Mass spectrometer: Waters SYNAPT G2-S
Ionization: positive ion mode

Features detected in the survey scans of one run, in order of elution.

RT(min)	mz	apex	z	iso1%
1.27	354.9626	1.0e3	-	-
1.27	274.8966	8.1e2	-	-
1.27	182.9946	7.6e2	-	-
1.27	404.8452	6.6e2	-	-
1.27	177.1277	6.4e2	-	-
1.27	414.8002	6.3e2	-	-
1.27	306.9157	5.7e2	-	-
1.27	254.8987	5.6e2	-	-
1.27	348.8634	5.1e2	-	-
1.27	330.8836	4.6e2	-	-
1.27	111.0443	3.3e2	-	-
1.35	305.1578	1.2e3	-	-
1.35	158.9282	1.0e3	-	-
1.35	224.9117	9.2e2	-	-
1.35	175.0347	9.1e2	-	-
1.35	286.8834	8.0e2	-	-
1.35	402.8514	6.1e2	-	-
1.35	202.9335	4.6e2	-	-
1.35	221.0782	4.6e2	-	-
1.35	182.9835	4.5e2	-	-
1.35	564.8069	4.3e2	-	-
1.35	199.0284	4.1e2	-	-
1.35	412.8437	3.9e2	-	-
1.41	190.9452	5.0e3	-	-
1.41	198.9406	2.6e3	-	-
1.41	172.9345	1.3e3	-	-
1.41	280.9123	1.3e3	-	-
1.41	218.9393	9.6e2	-	-
1.41	240.9230	9.0e2	-	-
1.41	318.9034	7.1e2	-	-
1.41	390.8283	7.0e2	-	-
1.41	141.0915	5.7e2	-	-
1.41	380.8677	5.6e2	-	-
1.41	324.8717	5.4e2	-	-
1.41	516.8003	4.8e2	-	-
1.49	283.1756	4.0e3	1	14
1.49	228.9340	1.9e3	-	-
1.49	170.9282	1.3e3	-	-
1.49	416.8388	8.9e2	-	-
1.49	364.9080	8.9e2	-	-
1.49	424.8955	8.3e2	-	-
1.49	330.8961	8.1e2	-	-
1.49	374.8597	8.1e2	-	-
1.49	410.8724	7.8e2	-	-
1.49	140.9183	7.6e2	-	-
1.49	258.9303	7.1e2	-	-
1.49	286.9279	6.9e2	-	-
1.49	174.9679	6.3e2	-	-
1.49	204.9513	6.1e2	-	-
1.49	276.9200	5.7e2	-	-
1.49	116.0294	4.9e2	-	-
1.49	109.0650	4.8e2	-	-
1.49	420.8301	4.6e2	-	-
1.49	426.8323	4.5e2	-	-
1.49	122.9254	4.0e2	-	-
1.49	140.1074	3.6e2	-	-
1.55	376.1232	1.8e3	-	-
1.55	186.9232	1.5e3	-	-
1.55	416.1167	1.3e3	-	-
1.55	480.8484	1.3e3	-	-
1.55	328.8948	1.2e3	-	-
1.55	358.1129	1.1e3	-	-
1.55	298.9004	8.3e2	-	-
1.55	215.9213	7.7e2	-	-
1.55	300.8947	7.7e2	-	-
1.55	402.9030	7.6e2	-	-
1.55	438.8336	7.3e2	-	-
1.55	356.9090	7.1e2	-	-
1.55	368.8816	7.0e2	-	-
1.55	272.8936	5.7e2	-	-
1.61	256.9291	2.0e3	-	-
1.61	370.8408	1.4e3	-	-
1.61	308.9088	1.3e3	-	-
1.61	318.8695	8.8e2	-	-
1.61	352.8752	8.5e2	-	-
1.61	308.8664	8.3e2	-	-
1.61	432.8471	6.8e2	-	-
1.61	336.8645	6.6e2	-	-
1.61	274.9504	6.6e2	-	-
1.61	326.9184	6.5e2	-	-
1.61	548.8367	6.5e2	-	-
1.61	304.9925	6.0e2	-	-
1.61	316.9096	5.5e2	-	-
1.61	113.0600	5.0e2	-	-
1.61	322.8761	4.9e2	-	-
1.61	184.9695	4.5e2	-	-
1.61	320.8916	3.5e2	-	-
1.61	534.8009	3.0e2	-	-
1.69	418.8794	2.0e3	-	-
1.69	270.9179	1.4e3	-	-
1.69	486.8667	1.3e3	-	-
1.69	332.8881	1.1e3	-	-
1.69	610.1842	8.3e2	-	-
1.69	444.8428	7.2e2	-	-
1.69	274.9403	6.5e2	-	-
1.69	332.8431	5.8e2	-	-
1.69	416.8683	5.6e2	-	-
1.69	428.8746	4.7e2	-	-
1.69	384.8955	4.3e2	-	-
1.69	208.9553	4.3e2	-	-
1.69	110.0612	4.3e2	-	-
1.69	386.8543	4.2e2	-	-
1.75	350.8925	5.3e3	-	-
1.75	195.0367	3.2e3	-	-
1.75	250.9126	1.5e3	-	-
1.75	422.8565	1.4e3	-	-
1.75	328.8903	1.3e3	-	-
1.75	296.9198	1.2e3	-	-
1.75	376.8961	8.5e2	-	-
1.75	306.9100	8.0e2	-	-
1.75	204.9586	7.6e2	-	-
1.75	390.8646	7.5e2	-	-
1.75	199.9411	7.0e2	-	-
1.75	494.8601	6.2e2	-	-
1.75	317.2145	5.1e2	-	-
1.75	438.8672	4.6e2	-	-
1.75	187.1263	4.1e2	-	-
1.75	542.8155	4.0e2	-	-
1.83	217.1057	3.1e3	-	-
1.83	302.8916	2.0e3	-	-
1.83	290.9041	1.4e3	-	-
1.83	224.9567	1.1e3	-	-
1.83	177.1129	9.2e2	-	-
1.83	234.9017	6.6e2	-	-
1.83	406.8350	6.0e2	-	-
1.83	222.9607	5.4e2	-	-
1.83	444.8347	5.0e2	-	-
1.83	406.8804	4.9e2	-	-
1.83	167.0708	4.6e2	-	-
1.83	400.8421	4.5e2	-	-
1.89	183.1003	1.8e3	-	-
1.89	412.8621	1.8e3	-	-
1.89	382.8632	1.3e3	-	-
1.89	360.8868	1.2e3	-	-
1.89	490.8420	1.2e3	-	-
1.89	346.9006	9.1e2	-	-
1.89	536.1652	7.6e2	-	-
1.89	484.8266	6.9e2	-	-
1.89	396.8823	6.8e2	-	-
1.89	206.9521	6.4e2	-	-
1.89	366.8918	5.9e2	-	-
1.89	300.8809	5.8e2	-	-
1.89	512.8270	5.7e2	-	-
1.89	392.8580	5.7e2	-	-
1.89	500.8364	5.2e2	-	-
1.89	564.8061	4.8e2	-	-
1.89	130.1596	4.3e2	-	-
1.89	514.8092	4.3e2	-	-
1.97	204.9536	1.2e3	-	-
1.97	280.9087	1.2e3	-	-
1.97	312.8870	1.1e3	-	-
1.97	410.8704	9.5e2	-	-
1.97	264.9002	8.2e2	-	-
1.97	362.8653	7.7e2	-	-
1.97	162.9502	7.2e2	-	-
1.97	242.9232	7.2e2	-	-
1.97	366.8866	5.8e2	-	-
1.97	169.0854	5.6e2	-	-
1.97	254.9016	3.6e2	-	-
2.03	344.8753	2.7e3	-	-
2.03	354.8692	2.1e3	-	-
2.03	314.8776	1.5e3	-	-
2.03	292.8990	1.4e3	-	-
2.03	196.9624	1.4e3	-	-
2.03	334.9144	1.1e3	-	-
2.03	370.8779	1.0e3	-	-
2.03	496.8216	9.7e2	-	-
2.03	342.8845	8.9e2	-	-
2.03	348.9012	7.8e2	-	-
2.03	500.7974	6.7e2	-	-
2.03	394.8557	6.3e2	-	-
2.03	340.8781	5.4e2	-	-
2.03	480.7946	5.3e2	-	-
2.03	292.8618	4.8e2	-	-
2.03	331.8495	4.0e2	-	-
2.03	186.1862	3.8e2	-	-
2.08	268.9224	1.9e3	-	-
2.08	360.8485	1.9e3	-	-
2.08	358.8559	1.2e3	-	-
2.08	284.9308	9.4e2	-	-
2.08	318.9000	9.1e2	-	-
2.08	404.8537	7.6e2	-	-
2.08	234.9494	7.2e2	-	-
2.08	494.7816	6.8e2	-	-
2.08	268.8814	5.8e2	-	-
2.08	320.8655	5.7e2	-	-
2.08	278.9113	5.3e2	-	-
2.08	258.9225	5.2e2	-	-
2.08	122.0204	5.2e2	-	-
2.08	400.8786	4.2e2	-	-
2.08	398.8257	4.2e2	-	-
2.16	376.8513	1.7e3	-	-
2.16	398.8358	1.5e3	-	-
2.16	392.8218	1.3e3	-	-
2.16	470.8006	1.0e3	-	-
2.16	338.8939	8.5e2	-	-
2.16	296.8851	7.7e2	-	-
2.16	332.8550	6.7e2	-	-
2.16	242.8744	6.0e2	-	-
2.16	218.9395	6.0e2	-	-
